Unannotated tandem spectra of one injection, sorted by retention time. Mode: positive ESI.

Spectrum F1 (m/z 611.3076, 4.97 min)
[(611.3077,1000)  (133.0836,10)  (597.4570,10)  (89.0547,8)  (609.3965,7)  (177.1102,7)  (608.3549,5)]

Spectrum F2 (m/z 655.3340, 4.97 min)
[(655.3336,1000)  (133.0833,20)  (337.1090,20)  (641.4858,12)  (281.2454,12)  (177.1062,12)  (459.2815,10)  (338.1061,10)  (89.0539,10)  (653.4044,10)  (365.1375,9)  (355.2922,8)  (652.7227,6)  (87.0417,6)  (221.1352,6)  (652.3964,5)  (219.1420,5)]

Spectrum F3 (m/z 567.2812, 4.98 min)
[(567.2811,1000)  (565.3670,13)  (133.0845,11)  (384.3378,11)  (553.4314,9)  (177.1094,7)  (371.2264,6)  (89.0553,6)  (383.3282,5)  (221.1407,5)]

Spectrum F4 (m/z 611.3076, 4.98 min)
[(611.3069,1000)  (177.1104,24)  (133.0836,23)  (608.3663,17)  (415.2502,15)  (609.3922,15)  (609.0441,11)  (221.1353,10)  (281.2459,10)  (608.7113,10)  (99.1111,9)  (429.3701,9)  (89.0571,8)  (191.0694,8)  (609.3560,8)  (523.4144,7)  (329.3031,7)  (411.3625,7)  (353.2140,6)  (597.4504,6)  (149.0427,5)]

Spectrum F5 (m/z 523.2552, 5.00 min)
[(523.2556,1000)  (443.3310,19)  (133.0810,17)  (327.1991,15)  (177.1127,15)  (89.0563,12)  (521.3418,11)  (509.4021,7)  (221.1320,6)  (465.3737,6)]

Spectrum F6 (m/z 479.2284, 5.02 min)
[(479.2295,1000)  (89.0538,93)  (283.1721,86)  (177.1101,79)  (133.0818,64)  (477.3026,30)  (477.3317,27)  (465.3807,26)  (239.1488,20)  (134.0878,19)  (215.1794,19)  (461.3135,17)  (477.2100,17)  (123.1129,16)  (147.1163,16)  (191.0080,16)  (127.1462,16)  (223.2068,15)  (431.3156,15)  (464.3365,15)  (109.0967,13)  (477.2607,12)  (141.1572,12)  (267.8620,12)  (461.3646,11)  (476.1854,11)  (460.3578,11)  (246.0166,10)]

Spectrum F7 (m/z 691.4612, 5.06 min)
[(691.4594,1000)  (689.4711,39)  (133.0854,20)  (337.1005,19)  (365.1380,14)  (671.4359,14)  (688.4340,14)  (688.8435,13)  (89.0556,13)  (366.1379,12)  (688.9224,12)  (688.4742,12)  (217.1046,11)  (95.0831,11)  (389.1496,11)  (570.8188,11)  (374.2995,11)  (634.4540,10)  (688.3777,10)  (177.0971,10)  (432.2314,10)  (687.3661,9)  (688.0223,9)  (322.1730,8)  (609.3892,8)  (657.3962,8)  (117.0880,8)  (402.2271,8)]

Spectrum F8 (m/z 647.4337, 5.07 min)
[(647.4338,1000)  (337.1035,374)  (645.4568,48)  (645.4084,35)  (338.1022,32)  (644.4077,23)  (453.3371,13)  (131.0852,13)  (644.9623,11)  (227.1247,10)  (644.4537,10)  (144.0730,10)  (319.2155,10)  (626.5128,10)  (570.4712,10)  (589.4097,9)  (437.2452,9)  (333.1838,9)  (298.6713,8)  (614.3284,8)  (644.3554,8)  (454.2756,8)  (459.1370,8)  (215.9274,8)  (444.2546,8)  (644.0410,8)]

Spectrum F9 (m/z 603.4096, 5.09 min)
[(603.4093,1000)  (601.4195,85)  (601.3668,55)  (600.4063,17)  (589.4039,16)  (337.0924,15)  (361.2782,12)  (421.2476,12)  (499.3171,12)  (263.1663,12)  (143.1147,12)  (321.1321,12)  (600.3555,12)  (205.0566,11)  (300.1591,11)  (307.1956,11)  (389.2494,11)  (133.0808,11)  (219.1430,11)  (362.7468,11)  (527.4042,11)  (559.3441,11)  (600.6802,11)  (117.0827,11)  (211.0963,11)  (280.2480,10)  (225.1019,10)  (309.2065,10)]

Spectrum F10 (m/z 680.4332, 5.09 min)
[(677.4821,1000)  (678.4857,436)  (680.4306,323)  (365.1352,238)  (677.3519,229)  (337.1044,186)  (366.1407,93)  (678.3636,59)  (678.4167,58)  (338.1164,22)  (677.9554,21)  (677.9070,21)]

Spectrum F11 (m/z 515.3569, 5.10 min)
[(515.3548,1000)  (513.3544,205)  (397.2685,42)  (371.2561,23)  (398.2734,13)  (455.3139,13)  (512.3405,11)  (329.2455,8)  (439.2977,8)  (459.3309,8)  (513.2735,8)  (358.2638,8)  (399.2869,7)  (435.3539,7)  (381.1940,6)  (440.2729,6)  (513.1818,6)  (458.3351,6)  (255.0858,6)  (269.2414,6)  (115.0685,6)  (227.0201,6)  (391.1513,6)  (512.8301,6)  (137.0915,5)  (249.1755,5)  (307.1072,5)  (141.0530,5)]

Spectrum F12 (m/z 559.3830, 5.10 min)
[(559.3828,1000)  (557.3560,96)  (557.2968,30)  (133.0856,24)  (556.3984,24)  (556.4384,23)  (521.9805,20)  (291.2388,20)  (555.5836,19)  (277.1852,17)  (282.1424,17)  (432.7662,16)  (556.8989,16)  (155.0891,15)  (243.1404,15)  (372.7017,15)  (529.7559,15)  (556.2994,15)  (425.2875,14)  (556.8528,14)  (273.1819,14)  (523.3662,14)  (557.6266,14)  (221.1211,13)  (303.1929,13)  (307.1709,13)  (413.3500,13)  (453.2094,13)]

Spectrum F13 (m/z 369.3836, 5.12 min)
[(369.3846,1000)  (324.3263,654)  (325.3325,131)  (367.3722,122)  (322.3083,104)  (323.3115,21)  (326.3342,16)  (324.2728,15)]

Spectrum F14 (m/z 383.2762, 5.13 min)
[(383.2789,1000)  (324.3236,548)  (107.0681,108)  (381.3825,68)  (381.3257,63)  (89.0557,52)  (325.3383,52)  (251.1672,51)  (108.0707,42)  (356.7658,42)  (381.2874,38)  (243.2149,37)  (135.1112,34)  (85.0863,33)  (365.1857,33)  (166.0824,31)  (326.3347,31)  (95.0816,30)  (217.1922,30)  (245.1133,29)  (358.8726,29)  (361.3041,29)  (363.3326,29)  (381.1076,29)  (197.0841,28)  (255.1608,28)  (97.0993,26)  (181.1259,25)]

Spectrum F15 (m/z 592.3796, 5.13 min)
[(589.4288,1000)  (592.3770,480)  (590.4346,477)  (590.3694,49)  (581.8929,32)  (89.0555,29)  (295.2256,27)  (102.0671,22)  (589.2996,22)  (306.2419,20)]

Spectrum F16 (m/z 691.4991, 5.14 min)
[(691.4965,1000)  (689.4219,38)  (295.2629,36)  (688.4301,34)  (281.2443,34)  (689.4930,30)  (688.9197,27)  (369.2939,14)  (337.1040,13)  (184.0692,13)  (387.2448,13)  (188.1091,12)  (688.1826,12)  (505.3220,12)  (325.2832,10)  (166.0775,10)  (603.1929,10)  (657.4944,10)  (177.1150,9)  (206.7706,9)  (227.1429,9)  (461.2833,9)  (365.1296,9)  (144.0643,9)  (217.1935,9)  (311.7030,9)  (133.0798,9)  (309.2852,9)]

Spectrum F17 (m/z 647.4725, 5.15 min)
[(647.4705,1000)  (337.1055,334)  (645.4138,38)  (644.4633,24)  (281.2487,18)  (295.2596,18)  (338.1077,18)  (486.2875,15)  (442.3564,14)  (190.1275,13)  (627.4315,13)  (644.3953,13)  (645.0314,12)  (463.8545,11)  (643.1034,11)  (83.0812,11)  (191.1785,11)  (515.3358,11)  (207.1123,10)  (334.2082,10)  (336.1851,10)  (467.2190,10)  (633.4828,10)  (170.1338,9)  (265.2610,9)  (361.2366,9)  (636.7159,9)  (644.7049,9)]

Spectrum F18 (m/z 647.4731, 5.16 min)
[(647.4708,1000)  (337.1055,233)  (645.3932,42)  (338.1029,33)  (645.4474,32)  (644.4495,28)  (295.2582,20)  (89.0558,14)  (127.1430,12)  (643.6987,12)  (281.2435,11)  (324.2112,11)  (645.8615,11)  (205.1181,10)  (175.1454,10)  (190.1015,10)  (645.9068,10)  (189.1072,9)  (364.0503,9)  (390.2361,9)  (618.6041,9)  (241.2123,8)  (289.2777,8)  (456.3536,8)  (236.9781,8)  (281.1309,8)  (333.1622,8)  (175.0937,7)]

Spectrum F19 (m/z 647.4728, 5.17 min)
[(647.4704,1000)  (337.1040,247)  (645.1430,49)  (645.4046,39)  (644.9029,38)  (645.4528,35)  (644.4396,30)  (133.0785,29)  (644.3984,27)  (338.1151,25)  (295.2576,14)  (149.1046,13)  (645.6835,13)  (446.3497,13)  (627.3266,12)  (643.4434,12)  (509.3458,12)  (529.3226,12)  (644.9578,12)  (419.2447,11)  (630.4355,11)  (177.1128,10)  (187.1454,10)  (349.2634,10)  (396.2835,10)  (638.4132,9)  (233.0742,9)  (267.1945,9)]

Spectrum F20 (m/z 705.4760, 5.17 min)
[(705.4754,1000)  (365.1360,90)  (703.4429,87)  (702.4689,34)  (366.1367,24)  (337.1053,18)  (702.9116,18)  (363.2443,17)  (702.3489,16)  (701.4540,15)  (338.1025,12)  (703.8972,10)  (535.3073,9)  (189.1129,9)  (289.1950,9)  (662.6749,9)  (318.2269,9)  (503.3404,9)  (702.8572,9)  (701.7517,8)  (391.2282,8)  (568.3416,8)  (693.4276,8)  (381.2242,8)  (401.1042,8)  (95.0440,8)  (121.0628,8)  (504.3455,8)]

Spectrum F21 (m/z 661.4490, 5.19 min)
[(661.4487,1000)  (659.4207,39)  (659.4669,29)  (365.1373,17)  (197.2247,9)  (316.2440,8)  (351.1966,8)  (247.2059,8)  (337.1001,8)  (338.1110,7)  (658.4263,7)  (161.0988,6)  (335.2215,6)  (259.1277,6)  (658.9155,6)  (233.1901,6)  (488.3600,6)  (658.3918,6)  (81.0260,6)  (237.2265,6)  (297.2122,6)  (445.2585,6)  (88.0403,6)  (165.0856,5)  (222.0813,5)  (317.2028,5)  (207.1488,5)  (557.3929,5)]

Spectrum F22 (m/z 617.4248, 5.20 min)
[(617.4252,1000)  (540.0038,93)  (615.4232,52)  (477.9897,43)  (337.1015,42)  (558.0188,38)  (415.9776,29)  (331.9534,28)  (475.9977,24)  (267.9392,21)  (455.9814,21)  (393.9685,17)  (351.9612,16)  (269.9343,15)  (177.1088,15)  (210.9203,14)  (246.9182,13)  (247.9307,13)  (333.9589,13)  (332.9386,12)  (243.9385,10)  (373.9536,10)  (274.9305,10)  (413.9706,9)  (478.9818,9)  (614.3747,9)  (615.3259,8)  (291.9334,7)]

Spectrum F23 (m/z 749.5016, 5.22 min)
[(749.5032,1000)  (747.4945,18)  (746.5144,11)  (747.8289,9)  (745.4791,9)  (89.0545,8)  (365.1396,7)  (746.4676,7)  (745.9539,7)]

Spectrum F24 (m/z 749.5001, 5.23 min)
[(749.5021,1000)  (747.4755,20)  (747.8229,19)  (747.5137,18)  (745.5031,13)  (746.4951,11)  (89.0545,8)  (309.2744,7)  (493.2589,7)  (746.1440,7)  (133.0805,6)  (300.2235,6)  (210.1145,6)]

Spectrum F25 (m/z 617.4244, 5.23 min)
[(617.4244,1000)  (540.0069,65)  (615.4365,28)  (477.9883,27)  (475.9915,20)  (558.0147,19)  (455.9856,13)  (245.9316,13)  (331.9562,13)  (393.9703,11)  (247.9397,11)  (351.9604,11)  (289.9378,11)  (614.4771,9)  (371.9683,9)  (333.9503,8)  (457.9731,8)  (269.9367,8)  (413.9702,8)  (413.9933,8)  (309.9487,8)  (615.3455,8)  (614.4008,7)  (206.9848,7)  (291.9523,6)  (349.9589,6)  (498.9831,6)  (373.9698,5)]

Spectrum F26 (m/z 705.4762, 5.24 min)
[(705.4750,1000)  (365.1367,21)  (703.4894,20)  (89.0549,15)  (703.4297,10)  (177.1125,8)  (133.0825,8)  (701.4842,8)  (702.4749,6)  (124.0769,5)  (221.1381,5)]

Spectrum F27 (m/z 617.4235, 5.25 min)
[(617.4241,1000)  (540.0067,50)  (558.0156,22)  (393.9687,17)  (477.9926,16)  (415.9747,16)  (455.9893,13)  (615.4127,12)  (331.9532,10)  (329.9528,10)  (475.9940,8)  (247.9362,7)  (391.9772,7)  (288.9281,6)  (413.9768,6)  (351.9634,6)  (495.9974,6)  (560.0276,6)  (290.9307,6)  (615.3281,5)  (267.9421,5)  (614.3884,5)  (289.9461,5)]

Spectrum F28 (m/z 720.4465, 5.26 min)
[(720.4445,1000)  (718.7977,108)  (718.4605,91)  (717.4647,44)  (133.0859,35)  (188.1008,31)  (254.1341,31)  (89.0536,27)  (210.1155,25)  (235.7873,20)  (309.1704,18)  (712.7833,17)  (333.1833,17)  (298.1692,17)  (232.1317,16)  (717.5691,16)  (657.3621,15)  (691.1185,15)  (166.0880,15)  (705.4063,15)  (144.0757,14)  (161.1127,14)  (410.2974,14)  (717.1444,14)  (717.9952,14)]

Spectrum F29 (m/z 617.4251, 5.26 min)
[(617.4234,1000)  (540.0089,47)  (558.0157,21)  (477.9884,14)  (476.0005,13)  (331.9560,11)  (289.9430,11)  (393.9726,10)  (615.4338,10)  (413.9773,10)  (615.3895,10)  (614.4327,9)  (613.8909,8)  (248.9127,7)  (332.9380,7)  (287.9489,7)  (274.9357,6)  (329.9575,6)  (614.4006,6)  (351.9523,6)  (186.9625,5)  (391.9786,5)]

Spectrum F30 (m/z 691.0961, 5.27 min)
[(691.0945,1000)  (687.4666,198)  (688.4677,148)  (689.4515,110)  (689.1055,110)  (133.0812,28)  (177.1107,27)  (365.1342,26)  (188.1023,17)  (684.1030,16)  (89.0544,16)  (377.2152,14)  (276.1553,12)  (683.4491,12)  (166.0855,11)  (254.1384,11)  (687.9341,11)  (243.1466,11)  (87.0380,10)  (221.1380,10)  (232.1318,10)  (90.0593,10)  (146.0904,10)  (117.0868,10)  (210.1154,9)  (669.0991,9)  (353.2167,9)  (333.1916,9)]

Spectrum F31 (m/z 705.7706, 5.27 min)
[(705.7682,1000)  (703.7820,128)  (703.4581,96)  (365.1360,82)  (704.1205,80)  (702.4671,52)  (133.0831,46)  (309.2770,35)  (188.1026,31)  (144.0762,30)  (698.4448,30)  (690.7598,29)  (221.1381,27)  (232.1293,24)  (254.1429,24)  (177.1117,21)  (691.0948,20)  (455.3307,19)  (89.0544,18)  (366.1465,18)  (344.2569,17)  (377.2119,16)  (684.4163,16)  (676.4166,15)  (683.7697,15)  (322.2430,14)  (357.3291,14)  (676.7538,13)]

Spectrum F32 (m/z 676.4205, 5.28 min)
[(676.4191,1000)  (674.4329,118)  (674.7659,116)  (365.1352,42)  (89.0548,37)  (133.0845,36)  (337.1065,28)  (349.2721,27)  (177.1086,24)  (166.0862,22)  (221.1361,16)  (673.4957,15)  (144.0746,14)  (188.1007,13)  (232.1271,13)  (210.1151,13)  (668.7501,12)  (669.0919,12)  (661.4005,11)  (673.4199,10)  (333.1887,9)  (369.2426,9)  (265.1630,9)  (276.1557,9)  (254.1414,9)  (669.4272,8)  (102.0624,8)]

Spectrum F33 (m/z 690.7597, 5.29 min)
[(687.4646,1000)  (690.7595,661)  (688.4685,436)  (689.1033,70)  (177.1125,30)  (365.1344,30)  (221.1346,28)  (662.0706,26)]

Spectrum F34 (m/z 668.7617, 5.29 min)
[(133.0818,1000)  (666.7351,846)  (309.2783,613)  (667.0616,596)  (89.0560,550)  (647.0654,529)  (177.1091,412)  (188.1007,395)  (232.1299,373)  (646.7325,343)  (310.2812,339)  (666.4004,312)  (210.1140,290)  (665.4221,284)  (144.0747,264)  (665.4746,262)  (421.2375,237)  (221.1353,217)  (357.3397,199)  (254.1436,193)  (647.4046,189)  (647.7460,189)  (322.2540,176)  (665.7140,170)  (124.0798,166)  (300.2251,166)  (287.1773,160)  (666.0555,158)]

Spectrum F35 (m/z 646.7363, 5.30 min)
[(646.7339,1000)  (643.4391,186)  (644.4434,95)  (645.0790,82)  (89.0551,29)  (133.0815,29)  (177.1116,27)  (144.0746,25)  (232.1277,21)  (188.1014,21)  (210.1159,20)  (254.1421,20)  (639.7447,19)  (166.0893,17)  (639.4044,17)  (199.1228,13)  (221.1387,11)  (337.1058,11)  (366.2694,10)  (300.2253,10)  (344.2565,10)  (640.0803,10)  (155.0954,9)  (322.2417,9)  (117.0875,8)  (265.1624,7)  (276.1524,7)  (85.0955,7)]

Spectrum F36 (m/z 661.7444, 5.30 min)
[(661.7438,1000)  (659.7571,77)  (660.0966,76)  (659.4327,63)  (133.0824,45)  (144.0734,38)  (89.0546,31)  (177.1118,26)  (221.1387,26)  (337.1039,23)  (232.1287,23)  (659.2883,21)  (309.2849,19)  (658.4507,17)  (654.7452,17)  (166.0892,17)  (639.3997,16)  (265.1618,16)  (210.1143,15)  (647.4016,15)  (654.4174,14)  (659.3428,14)  (188.1001,13)  (646.7332,13)  (639.7415,13)  (654.0745,12)  (369.2458,12)  (344.2541,11)]

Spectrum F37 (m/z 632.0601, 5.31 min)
[(632.0588,1000)  (630.4084,63)  (133.0832,40)  (166.0877,29)  (144.0754,26)  (177.1105,26)  (89.0550,24)  (188.1014,24)  (254.1385,19)  (377.2147,18)  (210.1146,17)  (333.1889,15)  (232.1292,15)  (630.0542,15)  (117.0887,12)  (322.2465,11)  (221.1391,10)  (276.1625,10)  (624.7200,10)  (629.4546,9)  (155.0959,9)  (419.2274,8)  (344.2545,8)  (279.8234,7)]

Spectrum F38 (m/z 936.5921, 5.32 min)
[(936.5909,1000)  (934.6144,104)  (934.1136,75)  (601.3104,10)  (89.0572,9)  (133.0809,8)  (177.1100,8)  (166.0882,7)  (904.5956,7)  (903.5975,7)  (124.0777,5)  (87.0385,5)  (300.2308,5)]

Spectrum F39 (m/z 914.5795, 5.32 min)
[(914.5781,1000)  (912.1014,84)  (912.6053,81)  (601.3123,40)  (602.3185,16)  (133.0829,14)  (89.0552,10)  (177.1100,9)  (903.5953,6)  (144.0769,5)]

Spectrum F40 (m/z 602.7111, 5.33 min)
[(602.7068,1000)  (599.4118,82)  (133.0831,51)  (600.4178,46)  (89.0549,39)  (166.0887,34)  (177.1121,32)  (188.1033,29)  (315.0994,28)  (144.0738,25)  (527.2389,25)  (601.0509,21)  (545.2499,20)  (221.1346,19)  (210.1160,17)  (232.1282,15)  (344.2567,15)  (254.1406,15)  (499.2445,11)  (300.2315,10)  (102.0633,10)  (377.2141,10)  (259.0321,10)  (595.3787,10)  (546.2539,9)  (190.1211,9)  (146.0917,9)  (600.7053,8)]

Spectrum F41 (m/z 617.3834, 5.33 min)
[(617.3832,1000)  (89.0556,43)  (615.4009,41)  (133.0832,38)  (615.7266,31)  (144.0734,31)  (210.1150,30)  (166.0877,28)  (540.0016,27)  (177.1131,26)  (309.2788,23)  (377.2103,17)  (188.1035,17)  (558.0160,16)  (393.9723,15)  (421.2482,15)  (344.2563,14)  (265.1458,14)  (221.1342,13)  (322.2452,12)  (254.1364,11)  (366.2700,11)  (610.0536,11)  (85.0955,11)]

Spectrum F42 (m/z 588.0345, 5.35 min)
[(588.0312,1000)  (133.0817,52)  (177.1113,44)  (166.0885,32)  (89.0546,29)  (188.1013,25)  (586.3699,23)  (144.0749,22)  (232.1286,18)  (221.1388,17)  (124.0776,13)  (254.1405,13)  (580.7032,12)  (210.1154,12)  (377.2173,12)  (586.0344,11)  (276.1618,10)  (585.4318,9)  (300.2309,9)  (333.1954,8)  (581.0409,8)]

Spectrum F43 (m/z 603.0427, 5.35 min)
[(603.0413,1000)  (600.4163,160)  (599.4132,110)  (601.3965,69)  (601.3123,63)  (133.0817,61)  (89.0550,46)  (601.0570,43)  (144.0728,32)  (177.1110,32)  (188.1015,30)  (166.0866,25)  (588.3572,24)  (377.2184,23)  (254.1393,21)  (210.1169,20)  (232.1257,20)  (221.1143,20)  (344.2535,19)  (600.7023,18)  (588.0291,16)  (421.2368,15)  (243.1521,15)  (199.1303,14)  (146.0930,13)  (235.7904,13)  (595.7059,12)]

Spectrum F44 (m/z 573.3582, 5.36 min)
[(573.3569,1000)  (133.0829,55)  (166.0890,49)  (89.0544,43)  (571.6920,30)  (177.1125,30)  (210.1144,29)  (188.1016,25)  (144.0725,25)  (232.1272,21)  (221.1377,18)  (571.3652,17)  (276.1528,15)  (155.0977,15)  (254.1406,13)  (124.0783,11)  (566.0241,10)  (279.8184,9)  (168.1055,9)  (377.2157,9)  (309.1746,9)  (375.2031,9)  (131.0680,8)  (566.3640,8)  (366.2698,8)]

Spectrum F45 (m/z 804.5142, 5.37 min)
[(804.5129,1000)  (802.0340,92)  (802.5365,86)  (133.0819,21)  (177.1106,14)  (221.1377,10)  (89.0549,9)  (243.1521,7)  (793.5176,6)  (794.0261,6)  (265.1648,5)]

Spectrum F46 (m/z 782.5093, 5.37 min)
[(782.4999,1000)  (780.0233,54)  (780.5233,54)  (133.0832,45)  (177.1109,33)  (89.0554,27)  (221.1376,19)  (265.1627,11)  (199.1253,10)  (243.1512,10)  (155.0970,9)  (166.0871,7)  (313.3085,6)  (357.3374,6)  (117.0896,6)  (87.0393,5)  (124.0778,5)  (283.2623,5)]

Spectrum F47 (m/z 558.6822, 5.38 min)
[(558.6818,1000)  (133.0816,51)  (210.1137,50)  (177.1103,41)  (166.0886,40)  (89.0545,39)  (555.3862,32)  (556.6757,32)  (144.0739,31)  (188.1037,30)  (146.0926,26)  (232.1316,26)  (333.1918,24)  (124.0766,22)  (556.3940,21)  (221.1396,21)  (557.0308,19)  (254.1428,18)  (168.1078,16)  (113.1275,15)  (377.2086,15)  (199.1245,14)  (276.1554,13)  (243.1466,13)  (551.7013,12)  (300.7299,12)  (117.0858,11)  (279.8189,11)]

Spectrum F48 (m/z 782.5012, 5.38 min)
[(782.5004,1000)  (780.5240,88)  (780.0217,85)  (133.0832,21)  (89.0556,14)  (177.1105,14)  (221.1371,12)  (771.5074,7)  (265.1635,7)  (243.1508,7)  (749.9984,7)  (749.4964,6)  (772.0112,6)  (199.1240,6)]

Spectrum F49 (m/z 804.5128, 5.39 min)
[(804.5128,1000)  (802.0354,81)  (802.5359,80)  (133.0832,33)  (772.0095,23)  (177.1098,20)  (771.5099,20)  (89.0544,16)  (772.5142,15)  (166.0880,13)  (188.1008,13)  (232.1281,8)  (801.5094,8)  (210.1185,8)  (313.3082,7)  (794.0249,7)  (144.0755,7)  (221.1365,6)  (357.3370,6)  (254.1463,6)  (377.2175,5)  (793.5325,5)]

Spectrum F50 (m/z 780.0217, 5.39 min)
[(780.0233,1000)  (133.0833,455)  (177.1112,304)  (89.0552,240)  (749.4940,226)  (221.1387,172)  (166.0876,155)  (749.9969,137)  (265.1647,126)  (313.3140,122)  (144.0730,117)  (777.5390,108)  (117.0872,102)  (750.5029,90)  (772.0068,89)  (357.3421,78)  (771.5126,76)  (377.2166,72)  (188.1014,67)  (243.1517,64)  (232.1283,60)  (124.0776,58)  (87.0398,55)  (161.1148,53)  (254.1423,51)  (772.5228,50)  (388.2790,48)  (155.0976,47)]

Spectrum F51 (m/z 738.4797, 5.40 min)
[(738.4744,1000)  (735.9970,53)  (736.4976,47)  (133.0831,40)  (177.1105,29)  (89.0553,25)  (221.1377,18)  (155.0972,12)  (199.1243,11)  (265.1657,10)  (243.1514,10)  (166.0890,7)  (313.3107,7)  (124.0779,5)]

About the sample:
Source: Homo sapiens
Acquired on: maXis
Clinical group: healthy
Material: skin
Data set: DrugMetabolism
Tags: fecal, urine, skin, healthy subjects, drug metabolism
